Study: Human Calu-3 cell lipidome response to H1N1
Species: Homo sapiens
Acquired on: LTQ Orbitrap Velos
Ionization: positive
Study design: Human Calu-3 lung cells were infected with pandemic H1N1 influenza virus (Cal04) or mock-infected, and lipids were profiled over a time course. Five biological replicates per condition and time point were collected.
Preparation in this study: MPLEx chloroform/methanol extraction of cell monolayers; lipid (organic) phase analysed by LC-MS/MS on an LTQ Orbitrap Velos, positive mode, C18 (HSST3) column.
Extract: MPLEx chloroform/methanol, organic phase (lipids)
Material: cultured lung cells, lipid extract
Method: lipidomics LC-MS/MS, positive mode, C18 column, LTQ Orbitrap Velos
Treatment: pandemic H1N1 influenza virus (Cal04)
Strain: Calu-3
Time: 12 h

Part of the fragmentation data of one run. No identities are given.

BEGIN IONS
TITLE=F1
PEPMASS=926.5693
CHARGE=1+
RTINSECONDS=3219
126.861 3
184.070 40
192.812 2
283.014 100
284.018 15
345.252 3
385.395 2
457.373 3
468.668 2
477.350 3
487.580 3
569.208 3
643.550 3
644.560 19
666.544 7
END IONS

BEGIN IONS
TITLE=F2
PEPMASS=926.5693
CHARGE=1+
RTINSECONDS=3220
283.036 56
303.263 6
426.353 7
518.553 12
641.310 15
642.314 10
644.655 37
665.694 20
666.716 100
667.813 11
672.384 7
673.642 7
684.875 8
732.881 40
744.840 10
780.382 6
803.703 10
809.828 8
867.874 13
891.970 10
907.935 10
908.744 11
END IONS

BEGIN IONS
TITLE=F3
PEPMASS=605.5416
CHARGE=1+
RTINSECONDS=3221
93.069 3
95.084 49
97.100 24
99.079 2
107.084 4
109.100 34
111.115 13
113.095 2
121.099 14
123.115 18
125.131 2
135.115 12
137.130 9
149.130 7
151.146 4
163.146 5
165.161 4
247.238 7
249.255 2
265.249 21
267.265 10
605.541 100
END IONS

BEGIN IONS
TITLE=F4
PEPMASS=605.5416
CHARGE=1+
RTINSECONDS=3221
135.034 6
137.081 7
149.164 3
151.134 7
163.126 5
165.153 5
177.142 6
181.116 2
195.175 3
247.270 21
249.276 9
265.227 100
266.327 2
267.233 34
303.285 4
321.269 38
325.388 5
341.340 8
513.614 2
531.574 24
549.476 6
END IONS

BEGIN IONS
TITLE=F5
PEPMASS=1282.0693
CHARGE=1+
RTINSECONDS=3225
281.813 33
326.283 20
372.968 100
375.308 21
380.400 22
441.191 43
559.671 52
616.792 38
669.776 48
706.039 29
714.424 23
723.936 29
802.647 32
825.674 24
829.758 32
844.853 23
945.144 43
1032.588 72
1060.332 25
1062.862 48
1154.695 25
1165.966 22
END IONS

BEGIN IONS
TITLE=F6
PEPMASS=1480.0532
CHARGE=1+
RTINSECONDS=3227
720.559 86
721.588 100
722.609 19
732.611 6
733.728 6
734.664 14
735.691 11
746.681 8
747.631 13
758.598 99
759.591 97
760.548 22
772.693 12
773.635 17
903.699 6
904.741 7
941.617 7
942.598 6
943.733 6
1225.875 23
1420.035 8
1448.183 9
END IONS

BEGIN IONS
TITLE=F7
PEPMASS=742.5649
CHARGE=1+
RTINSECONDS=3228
166.056 3
184.066 100
184.909 3
211.093 3
352.370 3
353.428 2
390.804 2
404.678 7
447.485 5
468.134 7
504.405 7
506.203 5
559.644 6
618.652 6
620.776 3
630.160 7
638.949 2
683.717 6
684.840 10
729.258 3
737.551 3
738.644 8
END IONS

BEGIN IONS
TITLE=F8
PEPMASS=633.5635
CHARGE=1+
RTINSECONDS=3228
93.069 7
94.072 3
95.084 44
96.088 16
97.100 17
98.103 4
107.084 5
109.100 27
110.103 11
111.115 6
112.119 3
121.099 11
122.103 6
123.115 17
124.119 6
125.094 3
135.115 8
136.118 5
137.131 6
147.115 3
148.118 3
633.563 100
END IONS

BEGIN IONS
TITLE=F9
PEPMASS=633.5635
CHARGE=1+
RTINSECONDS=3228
175.130 3
191.132 2
209.211 2
221.150 2
266.145 2
267.176 2
268.277 3
273.227 2
274.314 6
275.214 3
291.255 4
292.303 8
293.368 4
295.336 2
342.417 5
347.407 3
348.281 14
349.331 11
559.508 7
568.107 2
615.566 3
633.565 100
END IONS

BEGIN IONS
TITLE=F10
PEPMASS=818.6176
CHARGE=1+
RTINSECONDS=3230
184.051 100
185.012 6
215.225 4
256.989 3
469.525 4
534.232 6
566.319 7
605.836 6
633.557 83
635.619 14
651.613 7
677.827 4
688.300 5
759.397 87
760.625 66
761.284 4
780.707 4
781.393 4
790.219 13
800.708 33
801.499 12
808.808 8
END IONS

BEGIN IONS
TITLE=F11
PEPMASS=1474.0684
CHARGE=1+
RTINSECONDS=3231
714.574 17
715.653 10
716.582 100
729.823 3
730.688 9
732.506 6
733.976 5
742.598 20
754.747 3
758.598 95
759.704 11
760.770 2
766.584 3
772.727 21
774.722 2
783.748 3
840.562 3
899.726 5
941.653 12
942.871 3
1415.188 6
END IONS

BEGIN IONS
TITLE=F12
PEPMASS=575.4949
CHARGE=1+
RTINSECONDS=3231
93.069 37
95.084 100
97.064 5
97.100 47
107.084 33
109.100 57
111.079 8
111.115 19
117.009 18
121.100 78
123.115 25
135.115 67
137.131 14
149.130 27
151.146 6
153.125 7
163.146 8
177.161 5
219.207 6
237.218 7
265.249 5
575.493 5
END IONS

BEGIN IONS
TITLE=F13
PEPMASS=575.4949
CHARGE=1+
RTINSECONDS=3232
121.046 16
123.151 15
135.160 17
137.139 21
139.099 11
207.096 15
221.088 17
237.232 58
238.280 30
239.211 28
248.222 15
263.273 10
265.172 100
291.281 10
293.335 25
303.239 15
319.343 23
339.222 15
463.127 13
501.498 38
519.384 14
533.324 13
END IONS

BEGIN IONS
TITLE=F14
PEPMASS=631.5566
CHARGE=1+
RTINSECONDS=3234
93.069 8
95.084 64
97.100 19
107.084 10
109.100 44
111.115 9
121.100 16
123.115 23
125.094 6
133.099 4
135.115 12
137.131 10
147.115 6
151.146 4
161.130 4
175.146 4
177.161 5
179.176 4
267.264 8
273.253 5
291.264 6
631.557 100
END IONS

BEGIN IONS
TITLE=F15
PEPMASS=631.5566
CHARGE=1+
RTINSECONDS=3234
135.088 12
153.149 7
173.209 6
179.186 6
191.197 15
205.242 13
213.184 6
221.210 6
249.307 20
267.241 58
273.293 47
275.281 10
285.320 6
291.226 43
311.308 13
329.332 9
342.164 9
347.361 100
348.126 8
529.598 8
557.676 32
575.801 7
END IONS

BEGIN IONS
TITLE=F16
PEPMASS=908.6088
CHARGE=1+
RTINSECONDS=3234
278.263 28
281.350 46
287.131 45
325.138 36
389.188 28
458.110 31
478.438 30
564.848 22
600.052 20
649.784 39
675.777 33
691.451 28
700.181 29
723.787 51
773.860 21
824.664 25
849.137 90
849.938 55
850.616 37
885.570 21
890.450 80
891.804 100
END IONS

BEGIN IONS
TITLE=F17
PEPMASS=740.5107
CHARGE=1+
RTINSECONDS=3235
91.053 8
93.069 5
95.084 15
97.100 3
105.069 7
107.084 4
109.100 9
117.068 4
119.084 12
121.100 5
123.115 5
131.084 4
133.099 8
147.115 4
184.071 100
203.176 14
239.233 8
269.223 4
313.270 79
330.275 8
367.280 6
599.495 69
END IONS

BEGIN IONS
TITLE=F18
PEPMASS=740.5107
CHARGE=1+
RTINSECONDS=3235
184.016 23
500.398 2
599.566 100
680.540 5
681.612 11
696.566 4
697.767 4
END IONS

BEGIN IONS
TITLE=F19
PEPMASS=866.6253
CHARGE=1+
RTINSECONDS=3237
184.091 40
239.876 14
430.342 47
476.035 10
486.533 15
497.425 8
502.422 16
620.618 11
648.511 81
681.656 23
683.534 100
723.448 9
734.637 12
766.692 10
781.597 46
807.633 84
808.782 12
811.771 10
834.681 19
849.248 19
849.945 19
850.984 22
END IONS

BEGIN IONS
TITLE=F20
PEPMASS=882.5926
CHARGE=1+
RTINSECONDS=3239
253.265 6
308.176 11
310.135 11
478.713 27
502.444 9
504.368 21
520.143 8
558.377 12
575.519 7
602.209 17
676.723 12
697.824 6
738.806 9
742.402 6
763.637 7
767.720 6
770.774 9
780.512 16
822.550 100
823.487 23
864.803 9
880.400 6
END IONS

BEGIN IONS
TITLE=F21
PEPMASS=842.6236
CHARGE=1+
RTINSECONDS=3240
184.097 100
348.230 10
350.429 7
423.921 5
427.784 7
476.389 9
504.139 7
571.365 10
588.462 6
598.376 4
635.829 6
726.048 5
755.166 5
762.574 8
782.695 15
783.633 36
786.633 5
797.027 10
814.536 12
824.724 29
825.477 13
837.706 8
END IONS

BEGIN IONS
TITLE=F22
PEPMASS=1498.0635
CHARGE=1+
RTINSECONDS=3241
690.583 26
705.907 4
714.491 5
722.665 4
732.549 27
738.710 6
739.772 5
740.671 62
746.719 5
754.721 12
758.630 100
759.616 5
766.572 42
772.641 9
780.656 21
781.662 18
782.625 20
784.681 9
792.656 6
808.634 39
941.569 7
1439.136 11
END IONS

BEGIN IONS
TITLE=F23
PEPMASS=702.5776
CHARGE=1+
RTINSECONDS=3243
184.070 100
256.260 8
266.281 11
284.291 19
302.301 4
339.284 10
504.507 3
522.516 66
540.516 2
END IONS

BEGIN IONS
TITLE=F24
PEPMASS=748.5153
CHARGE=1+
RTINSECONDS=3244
184.004 56
185.027 8
292.312 2
359.263 27
388.233 9
390.290 100
391.108 4
563.640 17
623.565 6
624.556 9
730.541 16
END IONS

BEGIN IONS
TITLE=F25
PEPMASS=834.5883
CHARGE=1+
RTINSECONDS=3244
184.066 100
297.829 3
519.738 2
531.639 2
552.291 3
572.539 2
584.344 6
597.645 5
710.561 2
733.888 2
772.689 3
775.591 4
END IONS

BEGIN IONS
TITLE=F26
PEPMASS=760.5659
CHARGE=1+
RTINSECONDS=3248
184.010 100
185.010 29
186.025 11
END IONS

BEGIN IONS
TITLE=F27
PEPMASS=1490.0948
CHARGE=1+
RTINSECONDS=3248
704.536 3
705.665 3
706.635 5
732.618 95
746.704 15
758.614 100
759.612 3
772.705 13
784.594 11
785.676 3
915.620 6
941.622 4
967.828 2
1431.223 5
END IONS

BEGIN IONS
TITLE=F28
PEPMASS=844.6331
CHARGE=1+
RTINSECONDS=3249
184.028 100
185.053 19
309.162 11
397.769 10
502.536 12
520.520 14
560.281 8
603.588 11
633.537 9
637.635 14
659.653 44
661.439 12
677.554 7
734.322 8
746.710 9
757.631 20
760.516 11
784.645 11
785.604 43
826.151 16
826.810 17
844.622 29
END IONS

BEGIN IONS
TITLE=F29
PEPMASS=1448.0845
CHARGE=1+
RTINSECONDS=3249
690.619 87
704.599 10
716.674 2
758.589 100
772.625 15
873.709 6
941.659 10
1389.115 7
END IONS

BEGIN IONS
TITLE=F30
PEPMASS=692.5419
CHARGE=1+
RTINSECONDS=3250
184.068 100
184.971 29
186.163 7
195.214 3
267.187 3
278.232 3
351.430 3
431.041 2
451.195 4
452.354 5
503.876 2
508.650 4
545.729 3
589.775 4
634.297 4
637.009 2
664.585 6
674.568 7
END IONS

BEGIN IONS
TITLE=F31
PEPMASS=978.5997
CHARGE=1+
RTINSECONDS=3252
209.181 25
335.288 20
412.189 29
417.450 14
524.363 24
632.239 15
717.537 16
722.210 21
741.681 16
748.686 47
784.650 100
790.380 18
808.921 19
809.707 23
815.592 16
878.680 58
920.985 56
925.231 16
949.035 35
954.391 34
960.124 46
960.914 65
END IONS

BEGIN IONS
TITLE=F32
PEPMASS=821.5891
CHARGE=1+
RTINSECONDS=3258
184.071 100
185.074 15
186.073 3
637.412 2
638.420 16
709.304 4
727.808 2
765.372 31
766.371 9
END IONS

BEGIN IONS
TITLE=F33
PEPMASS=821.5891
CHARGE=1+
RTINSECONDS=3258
178.801 8
183.948 10
191.116 22
260.936 17
294.995 8
298.705 13
339.757 9
369.995 12
473.255 20
515.992 25
604.842 13
631.424 19
634.633 21
638.834 31
660.731 12
762.720 8
763.622 20
765.574 100
766.460 62
767.321 18
799.740 24
803.800 39
END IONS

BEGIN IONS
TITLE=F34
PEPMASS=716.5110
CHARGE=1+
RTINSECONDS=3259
166.152 7
184.117 100
202.926 8
291.776 2
302.858 8
377.408 5
504.290 4
522.787 2
533.710 3
542.299 9
548.114 5
558.141 2
574.288 4
575.759 19
579.467 12
601.545 7
624.822 3
647.470 4
697.635 4
698.628 9
END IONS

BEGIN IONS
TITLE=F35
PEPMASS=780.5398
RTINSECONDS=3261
95.084 2
124.998 3
146.980 95
184.071 100
465.231 4
575.496 39
597.477 62
721.468 10
780.541 3
END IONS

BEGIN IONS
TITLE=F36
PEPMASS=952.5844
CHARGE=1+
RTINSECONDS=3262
283.055 32
303.098 31
311.093 38
397.347 25
517.507 50
583.007 44
626.591 24
662.018 35
681.029 28
687.297 28
692.801 91
709.668 48
758.630 69
791.389 40
813.370 28
840.861 43
893.106 74
893.908 29
909.591 48
920.534 29
934.155 100
935.324 90
END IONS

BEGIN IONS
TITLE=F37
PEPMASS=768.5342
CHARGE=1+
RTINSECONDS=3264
184.045 92
203.015 6
306.705 3
447.466 4
462.955 15
491.876 4
502.450 4
505.557 4
532.281 4
543.086 4
545.882 10
580.444 4
620.155 7
621.255 3
627.587 55
632.308 6
657.488 6
659.824 3
663.066 15
709.635 100
752.974 5
764.080 15
END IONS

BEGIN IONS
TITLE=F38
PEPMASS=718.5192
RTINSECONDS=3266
184.033 100
185.120 8
209.049 2
266.164 2
377.162 2
386.102 2
451.320 2
461.770 6
477.522 3
479.452 5
505.422 6
534.836 4
577.564 12
631.598 5
643.626 3
658.662 3
671.904 3
690.703 10
698.932 6
699.854 14
700.569 8
711.131 2
END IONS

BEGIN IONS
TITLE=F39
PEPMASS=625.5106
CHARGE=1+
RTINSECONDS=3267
91.053 26
93.069 20
95.084 43
97.100 18
105.068 24
107.084 17
109.100 27
117.068 10
119.084 32
121.100 32
123.115 11
131.084 13
133.099 23
135.115 27
145.099 9
147.115 11
149.130 15
203.176 24
265.249 17
339.285 100
393.295 10
625.510 40
END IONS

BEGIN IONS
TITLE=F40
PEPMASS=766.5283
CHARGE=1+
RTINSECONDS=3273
91.053 9
93.069 7
95.084 15
97.100 6
105.068 8
107.084 6
109.100 9
119.084 13
121.100 13
131.084 5
133.099 10
135.115 10
147.114 5
149.130 5
184.070 32
203.176 17
247.239 5
265.249 15
330.275 8
339.284 91
393.295 8
625.509 100
END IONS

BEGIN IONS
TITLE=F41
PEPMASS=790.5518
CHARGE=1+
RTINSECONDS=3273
184.012 60
550.361 9
605.581 100
649.659 19
731.646 7
747.377 8
END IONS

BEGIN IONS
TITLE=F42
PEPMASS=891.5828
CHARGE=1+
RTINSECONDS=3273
502.412 7
508.612 9
548.679 6
549.314 6
580.999 7
606.918 8
609.698 8
631.645 7
707.106 14
708.087 28
760.534 11
806.778 28
809.733 9
818.126 6
831.704 10
832.578 100
833.557 11
834.764 8
855.812 6
860.572 6
871.094 8
873.796 19
END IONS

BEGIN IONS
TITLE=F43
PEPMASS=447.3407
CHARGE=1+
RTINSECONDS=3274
225.108 13
227.066 35
289.348 100
307.194 52
332.987 21
361.408 30
391.877 55
429.422 22
430.244 23
END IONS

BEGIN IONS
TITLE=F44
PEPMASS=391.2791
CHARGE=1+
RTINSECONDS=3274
113.153 8
121.115 3
127.145 3
148.969 73
154.031 3
164.102 8
167.216 12
177.106 10
233.190 9
251.224 5
261.116 14
277.951 4
279.204 100
281.847 4
286.903 3
316.206 6
335.119 5
369.000 2
371.350 3
373.326 7
END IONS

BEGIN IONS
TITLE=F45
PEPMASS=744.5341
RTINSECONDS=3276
184.009 49
184.998 6
601.564 11
602.554 28
603.562 100
684.574 5
685.584 3
725.723 2
END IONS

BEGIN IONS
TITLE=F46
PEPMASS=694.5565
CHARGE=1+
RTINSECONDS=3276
124.998 2
184.071 100
185.074 26
186.075 12
END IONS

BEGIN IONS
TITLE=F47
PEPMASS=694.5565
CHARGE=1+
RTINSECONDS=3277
184.003 100
185.008 33
186.017 16
END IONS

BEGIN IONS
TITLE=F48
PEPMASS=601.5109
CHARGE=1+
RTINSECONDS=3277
93.069 16
95.084 66
97.100 21
107.084 17
109.100 45
111.115 11
119.084 6
121.100 35
123.115 27
133.099 10
135.115 31
137.131 13
147.115 7
149.130 17
151.146 7
161.130 8
163.146 11
175.146 8
247.239 10
263.233 20
265.249 23
601.511 100
END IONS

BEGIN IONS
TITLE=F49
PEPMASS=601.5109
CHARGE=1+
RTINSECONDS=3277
131.020 6
133.150 7
135.110 14
147.055 9
149.130 13
151.160 6
163.134 12
175.126 15
203.078 6
221.082 6
245.253 17
247.218 19
263.241 74
265.164 100
277.157 8
301.260 8
303.303 6
319.283 83
320.217 6
321.280 35
527.591 33
545.547 21
END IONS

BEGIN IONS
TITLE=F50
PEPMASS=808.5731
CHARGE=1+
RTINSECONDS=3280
184.018 28
264.329 3
526.431 3
616.692 6
625.646 4
628.666 100
630.686 14
646.642 36
748.688 4
749.668 20
END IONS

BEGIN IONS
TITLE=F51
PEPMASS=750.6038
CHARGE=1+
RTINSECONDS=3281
95.084 2
97.100 3
184.071 100
185.074 29
186.075 29
187.079 5
361.269 2
387.282 3
495.289 4
497.301 4
END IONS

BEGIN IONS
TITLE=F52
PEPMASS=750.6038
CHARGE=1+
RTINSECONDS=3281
184.054 100
185.117 24
185.989 18
187.119 7
269.255 5
300.733 4
362.372 8
495.594 5
511.345 7
544.409 5
609.530 20
624.661 6
625.790 16
626.737 10
666.099 6
691.690 11
718.619 8
721.484 6
731.744 20
732.786 5
733.680 5
741.611 5
END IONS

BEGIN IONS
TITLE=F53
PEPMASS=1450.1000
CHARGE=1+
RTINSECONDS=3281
690.647 11
691.671 12
692.639 100
704.673 2
706.635 11
716.638 2
732.699 2
733.632 3
746.599 3
758.625 84
759.646 15
760.718 4
772.676 16
773.698 3
875.689 3
941.674 11
942.758 2
1390.354 2
1391.240 5
END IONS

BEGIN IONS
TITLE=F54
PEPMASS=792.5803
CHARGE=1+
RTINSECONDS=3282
184.017 40
185.045 3
606.612 2
607.609 15
651.573 100
652.230 3
733.647 2
END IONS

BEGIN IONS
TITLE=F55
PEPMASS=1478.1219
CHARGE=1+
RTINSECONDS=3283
692.665 97
693.642 100
694.629 19
706.659 13
707.691 10
720.645 3
732.628 9
746.645 12
758.706 4
760.672 4
784.682 65
785.681 88
786.658 20
798.658 15
799.678 18
800.648 5
876.771 3
967.760 7
968.745 14
969.696 4
1418.129 8
1419.180 5
END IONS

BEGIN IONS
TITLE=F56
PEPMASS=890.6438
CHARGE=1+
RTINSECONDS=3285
258.121 7
300.024 4
369.354 3
445.425 3
530.607 3
548.854 10
566.664 8
572.382 5
686.550 4
705.579 4
707.612 28
731.934 9
746.711 9
779.426 6
792.702 4
830.607 6
831.741 100
832.769 9
835.603 30
850.278 3
861.558 3
872.627 42
END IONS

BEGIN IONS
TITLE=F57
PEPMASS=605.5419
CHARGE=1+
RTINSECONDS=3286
135.093 7
137.095 6
149.108 12
151.050 6
163.100 5
165.098 8
167.159 3
179.171 4
247.196 21
248.226 4
249.309 10
265.229 100
266.254 21
267.221 41
268.323 7
321.257 27
322.390 4
323.395 4
341.351 11
531.706 13
532.672 6
549.614 4
END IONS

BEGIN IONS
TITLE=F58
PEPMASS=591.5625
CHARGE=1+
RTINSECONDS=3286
127.165 28
137.114 18
151.104 15
165.146 24
166.218 12
197.143 17
223.206 12
237.294 11
251.279 66
252.262 16
254.252 35
265.227 77
308.715 31
309.385 100
310.125 11
321.302 48
335.116 13
480.310 14
535.405 48
549.332 18
556.013 22
573.685 46
END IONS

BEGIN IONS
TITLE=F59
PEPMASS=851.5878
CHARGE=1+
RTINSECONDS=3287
434.428 10
484.332 10
524.018 18
587.420 19
591.561 26
664.017 13
666.598 13
668.584 16
684.682 17
710.449 52
750.650 13
753.997 28
763.670 19
764.404 15
769.553 24
780.849 24
790.809 12
792.601 36
808.581 31
817.413 21
834.617 14
851.594 100
END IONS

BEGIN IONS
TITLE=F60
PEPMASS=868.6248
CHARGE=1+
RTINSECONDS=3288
183.989 100
431.231 6
478.443 22
563.871 12
584.192 6
587.247 5
600.328 11
601.716 9
603.646 5
612.392 14
626.276 9
661.609 7
683.686 9
727.913 9
734.174 7
767.725 6
771.012 6
771.636 5
781.700 10
808.558 69
809.547 33
850.761 22
END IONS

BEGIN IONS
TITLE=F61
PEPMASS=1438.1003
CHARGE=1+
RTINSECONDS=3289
690.607 5
691.724 8
692.594 100
693.528 4
706.661 11
746.619 81
747.672 9
760.652 15
875.762 4
929.656 11
1379.128 5
END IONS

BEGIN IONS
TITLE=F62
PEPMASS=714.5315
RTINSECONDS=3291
99.116 2
109.100 2
146.980 100
184.071 41
211.202 4
509.486 82
531.467 23
655.458 92
714.531 8
END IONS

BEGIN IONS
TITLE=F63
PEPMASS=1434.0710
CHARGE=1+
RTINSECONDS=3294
476.449 3
691.707 5
692.707 93
693.607 6
706.663 10
716.643 81
717.705 70
718.677 60
730.526 13
731.570 10
732.760 7
742.603 100
743.676 5
756.054 4
756.728 11
777.773 3
875.812 8
899.551 6
900.669 9
902.041 3
925.896 6
1375.238 5
END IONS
